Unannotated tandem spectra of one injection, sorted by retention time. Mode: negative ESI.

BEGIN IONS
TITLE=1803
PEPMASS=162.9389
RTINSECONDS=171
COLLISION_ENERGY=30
61.9870 100
116.9196 8
END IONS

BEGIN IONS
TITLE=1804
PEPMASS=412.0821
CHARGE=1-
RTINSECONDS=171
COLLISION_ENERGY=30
61.9870 100
187.0329 19
END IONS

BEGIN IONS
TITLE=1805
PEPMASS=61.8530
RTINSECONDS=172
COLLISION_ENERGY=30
61.9870 100
END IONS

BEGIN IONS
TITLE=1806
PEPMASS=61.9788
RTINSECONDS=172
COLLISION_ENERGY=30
61.9870 100
END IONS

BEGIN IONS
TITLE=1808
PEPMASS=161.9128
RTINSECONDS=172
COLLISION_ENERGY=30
61.9870 7
115.9195 100
161.9127 29
END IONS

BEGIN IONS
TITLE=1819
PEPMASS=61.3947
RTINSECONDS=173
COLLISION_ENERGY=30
61.3921 21
61.3961 100
61.5803 30
61.5887 13
61.8512 56
61.8551 41
END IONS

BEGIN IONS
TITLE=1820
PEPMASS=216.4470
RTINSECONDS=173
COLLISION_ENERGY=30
59.0125 100
85.0281 52
157.0140 25
188.8931 27
END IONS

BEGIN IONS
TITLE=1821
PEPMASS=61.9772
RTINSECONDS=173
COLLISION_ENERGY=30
61.9870 100
END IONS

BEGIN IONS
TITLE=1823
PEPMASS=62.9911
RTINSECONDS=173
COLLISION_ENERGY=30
62.9841 100
62.9909 31
END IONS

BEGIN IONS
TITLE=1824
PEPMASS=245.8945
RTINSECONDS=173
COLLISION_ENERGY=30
61.9870 100
199.9012 43
245.8946 46
END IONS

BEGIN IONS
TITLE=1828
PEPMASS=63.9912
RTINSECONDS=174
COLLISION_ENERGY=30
63.9913 100
END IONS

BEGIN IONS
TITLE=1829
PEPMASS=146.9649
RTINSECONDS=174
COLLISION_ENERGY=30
61.9870 100
END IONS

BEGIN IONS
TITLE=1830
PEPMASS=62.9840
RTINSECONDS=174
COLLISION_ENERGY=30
62.9841 100
62.9910 30
END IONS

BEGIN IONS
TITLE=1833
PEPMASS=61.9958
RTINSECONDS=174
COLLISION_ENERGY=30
61.9870 100
END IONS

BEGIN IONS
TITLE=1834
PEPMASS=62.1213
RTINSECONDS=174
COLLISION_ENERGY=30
61.9870 100
END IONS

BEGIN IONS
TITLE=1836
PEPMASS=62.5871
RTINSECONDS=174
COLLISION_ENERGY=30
61.9869 100
62.9839 3
62.9910 1
END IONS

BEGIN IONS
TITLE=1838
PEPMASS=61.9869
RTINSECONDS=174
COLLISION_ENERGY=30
61.9870 100
END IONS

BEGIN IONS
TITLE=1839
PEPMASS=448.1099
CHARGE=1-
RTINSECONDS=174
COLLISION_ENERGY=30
61.9870 100
END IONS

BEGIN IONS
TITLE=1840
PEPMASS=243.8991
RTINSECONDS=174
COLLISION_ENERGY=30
61.9870 100
197.9059 42
243.8993 42
END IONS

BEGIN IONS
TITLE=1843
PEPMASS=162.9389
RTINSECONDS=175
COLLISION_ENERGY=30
61.9870 100
116.9197 7
END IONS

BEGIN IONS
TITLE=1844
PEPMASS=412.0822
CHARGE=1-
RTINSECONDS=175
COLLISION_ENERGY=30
61.9870 100
160.0218 4
187.0329 18
END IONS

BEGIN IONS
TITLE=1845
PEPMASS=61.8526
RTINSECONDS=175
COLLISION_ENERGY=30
61.9870 100
END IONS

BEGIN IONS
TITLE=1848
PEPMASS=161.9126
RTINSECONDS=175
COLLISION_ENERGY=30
61.9870 8
115.9195 100
161.9127 29
END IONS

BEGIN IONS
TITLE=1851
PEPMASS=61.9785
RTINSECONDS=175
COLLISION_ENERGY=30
61.9870 100
END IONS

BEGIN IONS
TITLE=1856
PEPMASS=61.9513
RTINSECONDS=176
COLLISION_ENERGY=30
61.9870 100
END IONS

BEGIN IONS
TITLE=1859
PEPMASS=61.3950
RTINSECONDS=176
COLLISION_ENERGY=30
61.3930 100
61.3971 99
61.5796 60
61.5903 41
61.8538 97
END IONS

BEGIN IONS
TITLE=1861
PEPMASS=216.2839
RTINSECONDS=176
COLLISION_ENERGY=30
50.6783 79
53.7624 74
58.3663 100
61.7173 94
85.0284 96
94.6485 78
103.2628 85
108.2298 81
124.8908 95
END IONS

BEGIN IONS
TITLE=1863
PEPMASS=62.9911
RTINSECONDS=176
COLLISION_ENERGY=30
62.9841 100
62.9909 30
END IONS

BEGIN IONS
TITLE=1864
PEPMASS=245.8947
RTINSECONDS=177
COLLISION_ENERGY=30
61.9870 100
199.9012 37
245.8947 36
END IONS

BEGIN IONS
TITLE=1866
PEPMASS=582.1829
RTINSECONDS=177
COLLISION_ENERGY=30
61.9870 100
END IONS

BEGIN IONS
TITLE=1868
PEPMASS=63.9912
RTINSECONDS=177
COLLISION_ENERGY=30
63.9913 100
END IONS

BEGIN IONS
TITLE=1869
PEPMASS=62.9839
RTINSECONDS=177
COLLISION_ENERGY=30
62.9841 100
62.9910 31
END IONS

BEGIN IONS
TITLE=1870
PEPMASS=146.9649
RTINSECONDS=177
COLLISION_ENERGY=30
61.9870 100
END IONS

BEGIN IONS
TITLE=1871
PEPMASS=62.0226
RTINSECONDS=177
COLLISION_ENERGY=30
61.9870 100
END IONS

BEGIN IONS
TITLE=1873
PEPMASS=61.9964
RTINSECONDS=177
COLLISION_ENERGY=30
61.9870 100
END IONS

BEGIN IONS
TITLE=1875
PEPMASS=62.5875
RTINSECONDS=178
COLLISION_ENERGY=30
61.9869 100
62.9839 3
62.9910 1
END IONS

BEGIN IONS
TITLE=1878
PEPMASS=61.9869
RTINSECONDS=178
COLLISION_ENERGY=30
61.9870 100
END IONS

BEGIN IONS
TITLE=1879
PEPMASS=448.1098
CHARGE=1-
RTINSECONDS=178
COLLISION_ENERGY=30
61.9870 100
END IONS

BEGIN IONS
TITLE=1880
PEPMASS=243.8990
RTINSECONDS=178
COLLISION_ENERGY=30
61.9870 100
197.9058 44
243.8992 43
END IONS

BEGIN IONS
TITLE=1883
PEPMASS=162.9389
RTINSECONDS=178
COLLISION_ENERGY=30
61.9870 100
116.9197 7
END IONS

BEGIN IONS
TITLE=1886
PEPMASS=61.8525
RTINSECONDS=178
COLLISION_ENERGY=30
61.9870 100
END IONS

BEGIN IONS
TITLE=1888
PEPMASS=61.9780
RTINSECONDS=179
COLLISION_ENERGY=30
61.9870 100
END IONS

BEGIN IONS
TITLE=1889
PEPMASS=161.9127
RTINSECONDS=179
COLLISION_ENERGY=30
61.9870 7
115.9195 100
161.9127 27
END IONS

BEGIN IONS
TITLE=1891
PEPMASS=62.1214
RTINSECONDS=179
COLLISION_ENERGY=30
61.9870 100
END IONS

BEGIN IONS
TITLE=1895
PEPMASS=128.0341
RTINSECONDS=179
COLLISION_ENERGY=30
54.1241 1
71.5382 1
82.0287 2
118.5839 1
125.1879 1
128.0343 100
END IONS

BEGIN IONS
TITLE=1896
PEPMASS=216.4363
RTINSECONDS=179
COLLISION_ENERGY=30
57.4530 44
85.0282 100
95.8681 52
188.8938 64
END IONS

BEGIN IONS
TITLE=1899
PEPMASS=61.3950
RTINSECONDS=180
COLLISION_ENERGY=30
61.3944 53
61.5781 16
61.8523 100
END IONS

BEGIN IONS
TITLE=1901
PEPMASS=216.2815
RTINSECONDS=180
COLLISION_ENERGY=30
85.0283 100
93.8938 58
115.0030 70
124.8903 85
END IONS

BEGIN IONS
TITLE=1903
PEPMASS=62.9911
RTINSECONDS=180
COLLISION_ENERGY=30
62.9841 100
62.9910 31
END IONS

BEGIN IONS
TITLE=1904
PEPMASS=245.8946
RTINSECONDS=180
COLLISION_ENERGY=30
61.9870 100
199.9012 41
245.8947 43
END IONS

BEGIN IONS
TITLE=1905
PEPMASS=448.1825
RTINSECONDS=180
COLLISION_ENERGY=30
61.9870 100
END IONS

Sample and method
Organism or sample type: Arabidopsis thaliana
MS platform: Thermo Q Exactive HF hybrid Orbitrap
Method: HILIC amide, negative mode
Material: plant tissue
Study: Arabidopsis Nit1 knockout metabolomics
